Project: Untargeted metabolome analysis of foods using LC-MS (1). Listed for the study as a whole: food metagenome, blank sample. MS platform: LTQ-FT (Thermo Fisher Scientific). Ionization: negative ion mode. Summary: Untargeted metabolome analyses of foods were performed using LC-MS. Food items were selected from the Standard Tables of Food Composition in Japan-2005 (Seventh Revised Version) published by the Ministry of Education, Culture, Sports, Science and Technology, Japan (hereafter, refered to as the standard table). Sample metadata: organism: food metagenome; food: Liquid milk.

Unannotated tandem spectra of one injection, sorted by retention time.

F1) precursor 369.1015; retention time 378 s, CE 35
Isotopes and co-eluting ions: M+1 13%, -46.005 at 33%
# M/Z,RelativeIntensity
323.181,100
350.954,4

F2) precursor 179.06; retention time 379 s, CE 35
# M/Z,RelativeIntensity
71.026,8
86.928,6
105.855,6
113.095,18
119.002,22
122.943,12
130.973,16
134.932,100
136.953,3
143.040,49
149.058,17
150.974,26
161.002,18

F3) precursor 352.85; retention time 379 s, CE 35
# M/Z,RelativeIntensity
190.824,11
218.828,4
262.865,100
264.894,13
306.099,2
307.103,12
308.833,11

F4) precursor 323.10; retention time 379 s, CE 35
# M/Z,RelativeIntensity
101.080,6
113.079,23
127.067,4
140.891,6
143.045,13
159.049,9
161.119,52
169.032,5
211.009,11
221.143,6
233.015,65
235.167,8
243.216,6
258.971,11
263.233,9
277.139,100
279.217,22
280.262,4
286.946,5
293.173,5
305.052,57
305.849,8

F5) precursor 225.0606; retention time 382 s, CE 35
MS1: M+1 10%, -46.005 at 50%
# M/Z,RelativeIntensity
137.022,3
165.059,2
179.055,100
180.904,4
195.106,2
207.053,15

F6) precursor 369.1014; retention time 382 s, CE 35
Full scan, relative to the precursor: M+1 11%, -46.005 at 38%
# M/Z,RelativeIntensity
323.210,100
351.226,3

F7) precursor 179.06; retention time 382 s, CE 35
# M/Z,RelativeIntensity
59.044,6
70.905,4
86.978,7
88.876,75
100.931,9
112.900,4
118.859,49
125.086,4
129.021,5
130.882,4
134.992,95
142.839,100
149.042,41
150.994,10
159.034,3
160.843,77

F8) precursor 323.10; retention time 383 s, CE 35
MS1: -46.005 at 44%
# M/Z,RelativeIntensity
100.975,11
112.980,29
136.880,9
142.926,24
154.987,6
159.094,11
160.899,69
221.270,39
222.272,10
233.094,64
235.158,19
236.965,14
259.249,5
262.026,6
277.071,100
278.976,11
279.998,11
280.968,17
287.050,8
293.893,38
295.172,14
305.132,54

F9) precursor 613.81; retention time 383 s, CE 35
# M/Z,RelativeIntensity
212.852,27
377.997,46
570.047,69
570.851,100
581.426,20
592.016,67

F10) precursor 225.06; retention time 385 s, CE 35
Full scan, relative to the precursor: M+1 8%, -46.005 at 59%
# M/Z,RelativeIntensity
179.019,100
180.986,5
207.173,10

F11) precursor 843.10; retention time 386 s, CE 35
# M/Z,RelativeIntensity
720.949,8
776.795,15
781.607,25
784.362,22
785.680,10
787.726,86
796.657,40
800.567,16
804.682,64
810.386,18
820.210,100
824.808,36
825.537,18
827.640,6

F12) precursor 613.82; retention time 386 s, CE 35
# M/Z,RelativeIntensity
308.061,26
523.778,30
552.898,33
570.555,24
585.970,19
596.458,100
603.700,28
605.348,26

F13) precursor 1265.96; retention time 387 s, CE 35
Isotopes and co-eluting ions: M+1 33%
# M/Z,RelativeIntensity
1006.195,19
1105.807,100

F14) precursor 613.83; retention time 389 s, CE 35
# M/Z,RelativeIntensity
227.183,14
523.492,63
541.958,81
567.790,61
590.149,100

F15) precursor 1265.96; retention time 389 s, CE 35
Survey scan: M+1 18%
# M/Z,RelativeIntensity
1106.162,100
1246.095,16

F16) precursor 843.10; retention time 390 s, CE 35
# M/Z,RelativeIntensity
720.347,39
732.784,32
819.683,100

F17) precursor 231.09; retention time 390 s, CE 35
# M/Z,RelativeIntensity
69.009,4
85.087,4
96.934,4
98.914,10
101.001,8
113.076,8
114.848,22
117.035,100
127.113,3
131.061,19
145.085,8
151.080,3
152.958,17
159.065,9
171.056,17
172.929,5
174.946,6
185.020,60
187.011,47
201.209,3
203.044,4
213.007,86

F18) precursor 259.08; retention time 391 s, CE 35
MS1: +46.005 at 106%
# M/Z,RelativeIntensity
99.021,13
100.957,11
112.987,28
117.155,6
121.085,8
125.019,29
130.987,7
139.057,10
144.967,6
151.148,19
157.178,8
164.815,7
167.024,7
169.112,6
181.141,18
184.997,15
186.788,21
198.848,16
212.919,57
215.073,46
231.162,27
240.955,100

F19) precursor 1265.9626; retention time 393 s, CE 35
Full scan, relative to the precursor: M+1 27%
# M/Z,RelativeIntensity
598.464,8
1105.984,100

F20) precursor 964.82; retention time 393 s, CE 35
# M/Z,RelativeIntensity
818.425,77
931.805,73
940.948,100

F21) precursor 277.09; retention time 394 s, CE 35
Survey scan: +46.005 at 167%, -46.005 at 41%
# M/Z,RelativeIntensity
112.861,10
117.038,11
125.028,6
128.998,5
143.062,8
151.050,7
159.188,5
169.219,12
172.802,5
174.880,15
184.969,5
199.140,6
203.152,9
207.219,8
216.988,11
230.879,100
233.046,26
248.238,6
251.100,7
258.900,21
259.939,6
264.814,7

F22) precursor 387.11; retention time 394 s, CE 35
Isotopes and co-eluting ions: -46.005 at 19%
# M/Z,RelativeIntensity
161.083,10
207.190,3
295.085,3
300.371,4
322.946,3
336.030,8
341.163,100
342.881,7
357.144,2
369.086,3
370.102,2

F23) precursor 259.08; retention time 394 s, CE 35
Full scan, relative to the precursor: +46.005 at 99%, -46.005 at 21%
# M/Z,RelativeIntensity
100.992,7
112.961,6
127.044,7
130.920,4
137.163,4
139.095,12
141.167,8
142.969,4
145.053,15
151.083,23
160.839,6
162.898,8
169.047,6
172.956,15
180.953,15
186.976,5
198.867,22
213.105,39
215.085,17
228.845,13
238.921,4
240.999,100

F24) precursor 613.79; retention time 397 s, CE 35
# M/Z,RelativeIntensity
467.858,22
525.946,16
540.125,60
553.215,43
558.794,52
567.724,44
581.314,84
596.164,100

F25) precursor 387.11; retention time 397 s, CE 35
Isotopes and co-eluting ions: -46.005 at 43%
# M/Z,RelativeIntensity
160.969,22
179.025,4
222.769,2
271.288,5
319.242,6
341.111,100
343.077,12
343.965,7
350.858,6
358.675,7
364.809,2
368.900,3

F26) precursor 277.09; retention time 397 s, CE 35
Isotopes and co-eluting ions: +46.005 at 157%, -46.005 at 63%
# M/Z,RelativeIntensity
101.127,5
114.964,15
116.905,14
129.104,3
140.862,2
148.858,6
150.941,7
161.005,15
178.910,3
186.977,16
192.784,7
201.994,3
205.135,13
217.051,10
217.756,3
230.974,100
232.802,30
246.779,22
249.253,4
257.099,9
259.035,36
260.101,3

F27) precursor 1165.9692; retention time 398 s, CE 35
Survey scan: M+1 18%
# M/Z,RelativeIntensity
806.286,13
1006.094,100
1119.476,6
1123.939,4

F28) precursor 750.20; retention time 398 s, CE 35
# M/Z,RelativeIntensity
659.794,16
703.721,100
704.609,41
705.832,38

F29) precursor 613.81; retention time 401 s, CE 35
# M/Z,RelativeIntensity
217.127,12
456.211,15
490.130,25
524.230,8
534.007,22
567.586,64
584.014,9
586.623,21
589.782,100
590.757,16
595.750,14

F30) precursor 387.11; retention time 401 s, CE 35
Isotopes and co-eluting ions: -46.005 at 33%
# M/Z,RelativeIntensity
161.048,5
203.117,6
222.999,3
229.051,5
252.917,2
262.009,5
289.048,4
316.278,6
318.996,7
323.014,5
327.868,6
341.053,100
356.759,5
369.214,15
